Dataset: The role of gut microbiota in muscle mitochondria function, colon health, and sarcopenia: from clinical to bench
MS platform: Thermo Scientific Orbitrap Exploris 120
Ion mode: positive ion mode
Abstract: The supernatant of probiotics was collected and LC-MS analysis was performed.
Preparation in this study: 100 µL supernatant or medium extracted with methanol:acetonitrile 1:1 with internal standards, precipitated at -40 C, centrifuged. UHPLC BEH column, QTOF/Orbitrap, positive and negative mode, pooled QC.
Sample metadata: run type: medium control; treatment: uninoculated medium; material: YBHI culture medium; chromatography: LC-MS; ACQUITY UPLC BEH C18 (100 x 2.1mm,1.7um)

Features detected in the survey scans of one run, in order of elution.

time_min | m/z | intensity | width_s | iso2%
1.94 | 629.4 | 4.4e5 | 3 | -
1.95 | 88.1 | 3.2e6 | 4 | -
1.95 | 227.2 | 1.5e6 | 6 | -
1.95 | 169.1 | 1.3e6 | 5 | -
1.95 | 186.1 | 1.3e6 | 7 | -
1.95 | 684.4 | 1.2e6 | 3 | -
1.95 | 731.4 | 7.7e5 | 5 | -
1.95 | 639.4 | 7.1e5 | 9 | -
1.95 | 632.3 | 4.5e5 | 3 | -
1.95 | 297.2 | 4.0e5 | 6 | -
1.95 | 625.3 | 3.6e5 | 9 | -
1.95 | 578.4 | 3.3e5 | 5 | -
1.95 | 529.3 | 2.5e5 | 4 | -
1.95 | 631.4 | 2.3e5 | 4 | -
1.96 | 389.2 | 1.7e6 | 3 | -
1.96 | 287.1 | 1.3e6 | 3 | -
1.96 | 538.3 | 1.1e6 | 3 | -
1.96 | 447.2 | 3.7e5 | 9 | -
1.97 | 435.3 | 3.9e6 | 3 | -
1.97 | 394.2 | 3.2e6 | 10 | -
1.97 | 546.4 | 3.1e6 | 7 | -
1.97 | 338.2 | 2.4e6 | 5 | -
1.97 | 489.3 | 2.1e6 | 11 | -
1.97 | 398.2 | 2.1e6 | 8 | -
1.97 | 564.3 | 1.7e6 | 4 | -
1.97 | 560.4 | 1.6e6 | 5 | -
1.97 | 463.2 | 1.1e6 | 8 | -
1.97 | 719.4 | 8.6e5 | 4 | -
1.97 | 574.4 | 7.9e5 | 4 | -
1.97 | 691.4 | 7.5e5 | 5 | -
1.97 | 608.4 | 6.2e5 | 3 | -
1.97 | 188.1 | 5.7e5 | 5 | -
1.97 | 559.3 | 5.3e5 | 3 | -
1.97 | 521.3 | 5.3e5 | 6 | -
1.98 | 261.1 | 2.9e6 | 7 | -
1.98 | 365.2 | 2.6e6 | 5 | -
1.98 | 181.1 | 1.7e6 | 5 | -
1.98 | 524.3 | 1.4e6 | 6 | -
1.98 | 163.1 | 1.4e6 | 5 | -
1.98 | 354.1 | 1.3e6 | 5 | -
1.98 | 598.3 | 1.2e6 | 4 | -
1.98 | 693.4 | 1.1e6 | 3 | -
1.98 | 580.4 | 1.0e6 | 4 | -
1.98 | 192.1 | 9.7e5 | 4 | -
1.98 | 82.1 | 5.8e5 | 2 | -
1.98 | 130.1 | 5.6e5 | 4 | -
1.98 | 699.5 | 5.5e5 | 5 | -
1.98 | 414.2 | 5.1e5 | 8 | -
1.98 | 167.1 | 4.4e5 | 5 | -
1.99 | 342.2 | 3.9e6 | 5 | -
1.99 | 461.3 | 3.5e6 | 5 | -
1.99 | 602.3 | 1.3e6 | 4 | -
1.99 | 624.4 | 7.7e5 | 3 | -
1.99 | 582.3 | 7.4e5 | 4 | -
1.99 | 175.1 | 6.8e5 | 21 | -
1.99 | 272.2 | 6.7e5 | 4 | -
1.99 | 202.1 | 5.6e5 | 5 | -
1.99 | 396.2 | 5.4e5 | 5 | -
1.99 | 752.4 | 3.9e5 | 6 | -
2.00 | 374.2 | 2.0e6 | 4 | -
2.00 | 416.3 | 6.0e5 | 9 | -
2.00 | 749.4 | 4.5e5 | 5 | -
2.00 | 128.1 | 3.1e5 | 11 | -
2.01 | 592.3 | 2.4e6 | 3 | -
2.01 | 106.1 | 1.4e6 | 4 | -
2.01 | 635.3 | 9.9e5 | 3 | -
2.01 | 395.2 | 6.7e5 | 10 | -
2.03 | 89.0 | 2.6e6 | 3 | -
2.03 | 310.2 | 2.2e6 | 5 | -
2.03 | 183.1 | 1.9e6 | 5 | -
2.03 | 566.4 | 1.7e6 | 4 | -
2.03 | 685.4 | 1.2e6 | 7 | -
2.03 | 326.1 | 1.2e6 | 3 | -
2.03 | 362.2 | 8.4e5 | 4 | -
2.03 | 477.3 | 7.4e5 | 7 | -
2.03 | 243.1 | 7.0e5 | 4 | -
2.03 | 422.3 | 5.8e5 | 15 | -
2.03 | 626.3 | 5.5e5 | 8 | -
2.04 | 216.1 | 2.3e6 | 3 | -
2.04 | 72.1 | 1.7e6 | 6 | -
2.04 | 638.3 | 1.6e6 | 3 | -
2.04 | 334.2 | 1.5e6 | 5 | -
2.04 | 199.1 | 1.4e6 | 3 | -
2.04 | 282.1 | 8.4e5 | 3 | -
2.04 | 112.1 | 8.4e5 | 3 | -
2.04 | 751.4 | 6.3e5 | 9 | -
2.04 | 437.3 | 5.9e5 | 9 | -
2.04 | 730.4 | 5.4e5 | 4 | -
2.04 | 221.1 | 5.0e5 | 4 | -
2.04 | 711.4 | 4.5e5 | 5 | -
2.04 | 340.2 | 4.2e5 | 4 | -
2.04 | 277.1 | 4.0e5 | 3 | -
2.04 | 610.3 | 3.9e5 | 3 | -
2.04 | 784.4 | 2.9e5 | 3 | -
2.05 | 408.2 | 3.7e6 | 3 | -
2.05 | 588.4 | 3.7e6 | 4 | -
2.05 | 675.4 | 3.1e6 | 3 | -
2.05 | 415.3 | 2.5e6 | 10 | -
2.05 | 308.2 | 2.0e6 | 3 | -
2.05 | 259.2 | 1.6e6 | 5 | -
2.05 | 188.1 | 1.6e6 | 7 | -
2.05 | 606.3 | 1.3e6 | 3 | -
2.05 | 802.5 | 1.3e6 | 4 | 22
2.05 | 562.4 | 1.2e6 | 4 | -
2.05 | 170.1 | 1.2e6 | 10 | -
2.05 | 150.1 | 1.0e6 | 3 | -
2.05 | 493.3 | 9.9e5 | 4 | -
2.05 | 515.3 | 9.6e5 | 3 | -
2.05 | 532.3 | 7.9e5 | 4 | -
2.05 | 271.1 | 7.6e5 | 8 | -
2.05 | 584.3 | 6.6e5 | 8 | -
2.05 | 704.4 | 6.0e5 | 6 | -
2.05 | 400.2 | 4.9e5 | 5 | -
2.05 | 142.1 | 4.8e5 | 5 | -
2.05 | 622.3 | 4.6e5 | 7 | -
2.05 | 717.4 | 4.3e5 | 9 | -
2.05 | 553.4 | 4.1e5 | 3 | -
2.05 | 824.5 | 3.6e5 | 4 | -
2.05 | 164.1 | 3.2e5 | 3 | -
2.05 | 554.3 | 3.2e5 | 5 | -
2.05 | 201.1 | 3.1e5 | 4 | -
2.05 | 689.4 | 2.9e5 | 5 | -
2.05 | 618.4 | 2.8e5 | 4 | -
2.05 | 472.2 | 2.8e5 | 4 | -
2.05 | 456.2 | 2.7e5 | 3 | -
2.06 | 604.3 | 3.5e6 | 7 | -
2.06 | 378.2 | 1.8e6 | 4 | -
2.06 | 739.4 | 1.1e6 | 3 | -
2.06 | 230.1 | 9.8e5 | 3 | -
2.06 | 761.4 | 6.6e5 | 4 | 26
2.06 | 275.2 | 5.9e5 | 5 | -
2.06 | 672.4 | 3.9e5 | 6 | -
2.06 | 697.4 | 3.9e5 | 6 | -
2.06 | 402.3 | 3.9e5 | 11 | -
2.06 | 732.4 | 3.6e5 | 4 | -
2.06 | 70.1 | 3.1e5 | 6 | -
2.06 | 753.4 | 2.6e5 | 3 | -
2.06 | 481.2 | 2.5e5 | 7 | -
2.07 | 213.1 | 3.5e6 | 4 | -
2.07 | 733.4 | 4.4e5 | 5 | -
2.07 | 258.1 | 4.0e5 | 3 | -
2.07 | 101.1 | 3.5e5 | 3 | -
2.08 | 496.3 | 1.1e6 | 3 | -
2.08 | 683.4 | 9.6e5 | 3 | -
2.08 | 754.5 | 6.1e5 | 3 | -
2.08 | 701.4 | 5.0e5 | 5 | -
2.08 | 425.3 | 5.0e5 | 5 | -
2.08 | 285.2 | 4.9e5 | 5 | -
2.08 | 776.5 | 4.2e5 | 4 | -
2.08 | 741.4 | 4.2e5 | 4 | -
2.08 | 220.1 | 3.8e5 | 6 | -
2.08 | 650.4 | 3.4e5 | 4 | -
2.08 | 154.1 | 2.6e5 | 8 | -
2.09 | 401.3 | 2.1e6 | 10 | -
2.09 | 116.1 | 1.6e6 | 4 | -
2.09 | 703.4 | 1.2e6 | 7 | -
2.09 | 655.4 | 1.1e6 | 3 | -
2.09 | 257.1 | 8.0e5 | 5 | -
2.09 | 388.2 | 7.8e5 | 5 | -
2.09 | 321.2 | 6.1e5 | 3 | -
2.09 | 665.4 | 5.7e5 | 4 | -
2.09 | 266.2 | 5.2e5 | 4 | -
2.09 | 725.4 | 4.0e5 | 7 | -
2.09 | 404.2 | 2.3e5 | 5 | -
2.10 | 350.2 | 3.6e6 | 5 | 16
2.10 | 247.1 | 3.3e6 | 3 | -
2.10 | 227.1 | 3.0e6 | 5 | -
2.10 | 370.2 | 2.9e6 | 3 | -
2.10 | 123.1 | 2.4e6 | 5 | -
2.10 | 455.3 | 1.3e6 | 13 | -
2.10 | 273.1 | 9.6e5 | 3 | -
2.10 | 525.3 | 9.4e5 | 3 | -
2.10 | 499.3 | 8.9e5 | 4 | -
2.10 | 392.2 | 8.4e5 | 3 | -
2.10 | 219.1 | 8.1e5 | 4 | -
2.10 | 385.2 | 7.6e5 | 5 | -
2.10 | 673.5 | 7.0e5 | 3 | -
2.10 | 677.4 | 6.7e5 | 8 | -
2.10 | 669.4 | 6.7e5 | 5 | -
2.10 | 612.3 | 6.5e5 | 4 | -
2.10 | 353.2 | 6.3e5 | 4 | -
2.10 | 423.3 | 6.0e5 | 4 | -
2.10 | 396.2 | 5.2e5 | 3 | -
2.10 | 519.3 | 4.5e5 | 8 | -
2.10 | 389.2 | 3.9e5 | 4 | -
2.10 | 715.4 | 3.9e5 | 3 | -
2.10 | 157.1 | 3.7e5 | 4 | -
2.10 | 664.4 | 3.6e5 | 3 | -
2.10 | 723.4 | 3.4e5 | 7 | -
2.10 | 480.3 | 3.4e5 | 5 | -
2.10 | 692.4 | 2.9e5 | 5 | -
2.10 | 451.2 | 2.9e5 | 7 | -
2.11 | 149.1 | 1.9e6 | 5 | -
2.11 | 263.1 | 1.5e6 | 3 | -
2.11 | 528.4 | 1.0e6 | 4 | -
2.11 | 458.3 | 9.3e5 | 3 | -
2.11 | 300.2 | 8.8e5 | 5 | -
2.11 | 391.2 | 7.3e5 | 3 | -
2.11 | 502.3 | 5.5e5 | 3 | -
2.11 | 467.3 | 4.9e5 | 7 | -
2.11 | 668.3 | 3.6e5 | 3 | -
2.11 | 631.4 | 2.8e5 | 3 | -
2.11 | 168.1 | 2.4e5 | 5 | -
2.13 | 445.3 | 2.3e6 | 11 | -
2.13 | 368.2 | 2.2e6 | 5 | -
2.13 | 324.2 | 1.6e6 | 5 | -
2.13 | 293.1 | 4.9e5 | 2 | -
2.13 | 611.4 | 3.3e5 | 13 | -
2.13 | 468.3 | 3.1e5 | 4 | -
2.13 | 504.3 | 3.1e5 | 5 | -
2.14 | 181.1 | 1.7e6 | 4 | -
2.14 | 397.2 | 1.7e6 | 3 | -
2.14 | 156.1 | 1.2e6 | 3 | -
2.14 | 498.3 | 1.0e6 | 4 | -
2.14 | 430.3 | 7.1e5 | 5 | -
2.14 | 120.1 | 6.0e5 | 3 | -
2.14 | 610.3 | 3.7e5 | 5 | -
2.14 | 713.4 | 3.1e5 | 7 | -
2.15 | 576.2 | 2.6e6 | 3 | -
2.15 | 537.2 | 2.4e6 | 3 | -
2.15 | 291.1 | 1.9e6 | 4 | -
2.15 | 570.3 | 1.4e6 | 3 | -
2.15 | 559.1 | 1.2e6 | 3 | -
2.15 | 720.4 | 1.1e6 | 3 | -
2.15 | 845.5 | 1.1e6 | 3 | -
2.15 | 380.2 | 9.7e5 | 6 | -
2.15 | 614.3 | 8.7e5 | 3 | -
2.15 | 603.4 | 8.2e5 | 4 | -
2.15 | 555.4 | 8.0e5 | 3 | -
2.15 | 597.3 | 7.7e5 | 6 | -
2.15 | 307.0 | 7.7e5 | 5 | -
2.15 | 687.3 | 7.4e5 | 2 | -
2.15 | 647.4 | 7.3e5 | 6 | -
2.15 | 608.3 | 6.3e5 | 7 | -
2.15 | 685.4 | 5.6e5 | 5 | -
2.15 | 794.5 | 5.5e5 | 3 | -
2.15 | 206.1 | 5.3e5 | 4 | -
2.15 | 687.5 | 3.6e5 | 3 | -
2.15 | 945.5 | 2.7e5 | 3 | -
2.15 | 709.4 | 2.3e5 | 5 | -
2.16 | 658.3 | 2.5e6 | 3 | -
2.16 | 728.5 | 1.6e6 | 3 | -
2.16 | 279.2 | 1.5e6 | 7 | -
2.16 | 802.5 | 1.0e6 | 4 | -
2.16 | 721.4 | 8.9e5 | 4 | -
2.16 | 734.5 | 8.7e5 | 3 | -
2.16 | 526.4 | 7.1e5 | 4 | -
2.16 | 772.5 | 7.1e5 | 3 | -
2.16 | 626.3 | 6.6e5 | 3 | -
2.16 | 867.5 | 6.0e5 | 3 | -
2.16 | 750.5 | 6.0e5 | 3 | -
2.16 | 695.4 | 5.8e5 | 5 | -
2.16 | 70.7 | 5.1e5 | 3 | -
2.16 | 773.4 | 4.8e5 | 4 | -
2.16 | 674.3 | 4.5e5 | 4 | -
2.16 | 806.5 | 3.3e5 | 13 | -
2.17 | 853.6 | 2.2e6 | 3 | 12
2.17 | 465.2 | 1.6e6 | 4 | -
2.17 | 768.5 | 1.6e6 | 4 | -
2.17 | 590.3 | 1.4e6 | 3 | -
2.17 | 875.6 | 8.5e5 | 5 | -
2.17 | 243.1 | 7.8e5 | 5 | -
2.17 | 931.6 | 7.7e5 | 3 | -
2.17 | 274.2 | 4.5e5 | 3 | -
2.17 | 616.3 | 4.4e5 | 5 | -
2.17 | 223.1 | 4.1e5 | 4 | -
2.17 | 667.4 | 3.4e5 | 5 | -
2.17 | 976.5 | 2.3e5 | 3 | -
2.18 | 313.1 | 2.2e6 | 5 | -
2.18 | 527.3 | 1.8e6 | 8 | -
2.18 | 485.2 | 1.7e6 | 3 | -
2.18 | 984.6 | 1.7e6 | 3 | -
2.18 | 643.4 | 1.7e6 | 4 | -
2.18 | 364.2 | 1.6e6 | 7 | -
2.18 | 754.5 | 1.2e6 | 4 | -
2.18 | 1006.6 | 9.6e5 | 3 | -
2.18 | 859.5 | 9.1e5 | 6 | -
2.18 | 879.5 | 7.0e5 | 3 | -
2.18 | 265.2 | 6.9e5 | 4 | -
2.18 | 1062.6 | 6.2e5 | 4 | -
2.18 | 461.2 | 5.6e5 | 5 | -
2.18 | 1084.6 | 3.9e5 | 3 | -
2.18 | 826.4 | 3.2e5 | 3 | -
2.18 | 881.5 | 3.2e5 | 3 | -
2.18 | 649.4 | 3.0e5 | 8 | -
2.18 | 812.5 | 2.8e5 | 5 | -
2.18 | 865.5 | 2.8e5 | 3 | -
2.18 | 954.6 | 2.6e5 | 3 | -
2.18 | 848.5 | 2.3e5 | 5 | -
2.19 | 657.4 | 2.5e6 | 3 | -
2.19 | 596.3 | 2.0e6 | 3 | -
2.19 | 623.3 | 1.5e6 | 5 | -
2.19 | 553.3 | 1.2e6 | 5 | -
2.19 | 899.6 | 1.1e6 | 4 | -
2.19 | 885.5 | 8.8e5 | 3 | -
2.19 | 543.3 | 7.8e5 | 7 | -
2.19 | 361.2 | 7.5e5 | 15 | -
2.19 | 837.5 | 6.2e5 | 7 | -
2.19 | 171.1 | 5.7e5 | 5 | -
2.19 | 933.5 | 4.9e5 | 3 | -
2.19 | 873.5 | 4.9e5 | 3 | -
2.19 | 443.3 | 4.8e5 | 3 | -
2.19 | 679.4 | 4.7e5 | 4 | -
2.19 | 1115.6 | 4.3e5 | 3 | -
2.19 | 389.2 | 4.3e5 | 4 | -
2.19 | 917.6 | 4.1e5 | 3 | -
2.19 | 709.4 | 3.2e5 | 4 | -
2.19 | 834.5 | 2.7e5 | 4 | -
2.19 | 793.5 | 2.2e5 | 3 | -
2.20 | 627.4 | 3.4e6 | 4 | -
2.20 | 413.2 | 2.4e6 | 6 | -
2.20 | 440.2 | 1.8e6 | 3 | -
2.20 | 259.2 | 1.2e6 | 4 | -
2.20 | 405.2 | 9.1e5 | 7 | -
2.20 | 435.2 | 8.5e5 | 4 | -
2.20 | 968.6 | 6.9e5 | 3 | -
2.20 | 165.1 | 4.5e5 | 5 | -
2.20 | 757.5 | 3.8e5 | 4 | -
2.20 | 662.4 | 3.8e5 | 3 | -
2.20 | 390.2 | 2.5e5 | 3 | -
2.21 | 487.3 | 3.2e6 | 4 | -
2.21 | 275.1 | 2.3e6 | 3 | -
2.21 | 532.3 | 2.2e6 | 4 | -
2.21 | 624.3 | 2.2e6 | 3 | -
2.21 | 334.2 | 1.7e6 | 8 | -
2.21 | 387.3 | 1.6e6 | 3 | -
2.21 | 683.4 | 8.1e5 | 3 | -
2.21 | 509.2 | 7.4e5 | 5 | -
2.21 | 669.4 | 6.0e5 | 6 | -
2.21 | 609.4 | 5.9e5 | 3 | -
2.21 | 618.3 | 5.7e5 | 5 | -
2.21 | 1048.6 | 5.1e5 | 5 | -
2.21 | 730.4 | 5.1e5 | 5 | -
2.21 | 746.4 | 4.6e5 | 7 | -
2.21 | 990.6 | 4.2e5 | 4 | -
2.21 | 857.5 | 3.6e5 | 4 | -
2.21 | 790.5 | 3.5e5 | 5 | -
2.21 | 675.4 | 3.4e5 | 5 | -
2.21 | 707.4 | 3.0e5 | 15 | -
2.21 | 706.4 | 2.7e5 | 4 | -
2.21 | 536.3 | 2.4e5 | 7 | -
2.21 | 1070.6 | 2.4e5 | 4 | -
2.21 | 539.3 | 2.2e5 | 8 | -
2.22 | 574.3 | 1.8e6 | 5 | -
2.22 | 415.3 | 1.8e6 | 4 | -
2.22 | 738.5 | 1.6e6 | 8 | -
2.22 | 726.5 | 6.2e5 | 3 | -
2.22 | 661.4 | 5.5e5 | 4 | -
2.22 | 786.5 | 4.9e5 | 5 | -
2.22 | 451.2 | 4.8e5 | 6 | -
2.22 | 1036.5 | 3.0e5 | 4 | -
2.24 | 453.3 | 2.5e6 | 4 | -
2.24 | 230.1 | 2.4e6 | 4 | -
2.24 | 185.1 | 2.2e6 | 5 | -
2.24 | 843.5 | 1.3e6 | 6 | -
2.24 | 199.1 | 1.3e6 | 3 | -
2.24 | 167.1 | 1.1e6 | 5 | -
2.24 | 821.5 | 8.7e5 | 6 | -
2.24 | 378.2 | 8.5e5 | 3 | -
2.24 | 915.5 | 8.1e5 | 5 | -
2.24 | 598.3 | 6.6e5 | 5 | -
2.24 | 937.5 | 5.0e5 | 5 | -
2.24 | 578.4 | 4.2e5 | 3 | -
2.25 | 213.1 | 3.5e6 | 5 | -
2.25 | 336.2 | 2.3e6 | 7 | -
2.25 | 628.4 | 2.1e6 | 5 | -
2.25 | 352.2 | 1.2e6 | 3 | -
2.25 | 103.1 | 3.7e5 | 3 | -
2.25 | 939.5 | 3.5e5 | 7 | -
2.25 | 179.1 | 3.4e5 | 5 | -
2.25 | 126.1 | 2.3e5 | 5 | -
2.26 | 752.5 | 2.3e6 | 7 | -
2.26 | 431.3 | 2.2e6 | 7 | -
2.26 | 698.4 | 2.0e6 | 3 | -
2.26 | 469.3 | 1.9e6 | 5 | -
2.26 | 1003.6 | 1.5e6 | 5 | 11
2.26 | 901.5 | 1.3e6 | 6 | -
2.26 | 778.5 | 1.0e6 | 5 | -
2.26 | 832.5 | 8.7e5 | 8 | -
2.26 | 923.5 | 8.4e5 | 5 | -
2.26 | 425.3 | 7.6e5 | 3 | -
2.26 | 739.5 | 7.4e5 | 6 | -
2.26 | 720.4 | 5.8e5 | 5 | -
2.26 | 568.3 | 2.7e5 | 5 | -
2.27 | 229.2 | 3.7e6 | 6 | -
2.27 | 742.5 | 2.3e6 | 4 | -
2.27 | 406.2 | 2.1e6 | 3 | -
2.27 | 529.2 | 1.8e6 | 7 | -
2.27 | 312.2 | 1.5e6 | 3 | -
2.27 | 981.6 | 1.3e6 | 4 | -
2.27 | 844.5 | 1.3e6 | 4 | -
2.27 | 484.3 | 1.1e6 | 3 | -
2.27 | 764.5 | 1.0e6 | 5 | -
2.27 | 442.3 | 9.3e5 | 13 | -
2.27 | 495.3 | 8.3e5 | 5 | -
2.27 | 883.5 | 7.9e5 | 5 | -
2.27 | 169.1 | 7.4e5 | 3 | -
2.27 | 641.4 | 7.2e5 | 5 | -
2.27 | 818.5 | 7.0e5 | 7 | -
2.27 | 152.0 | 5.8e5 | 3 | -
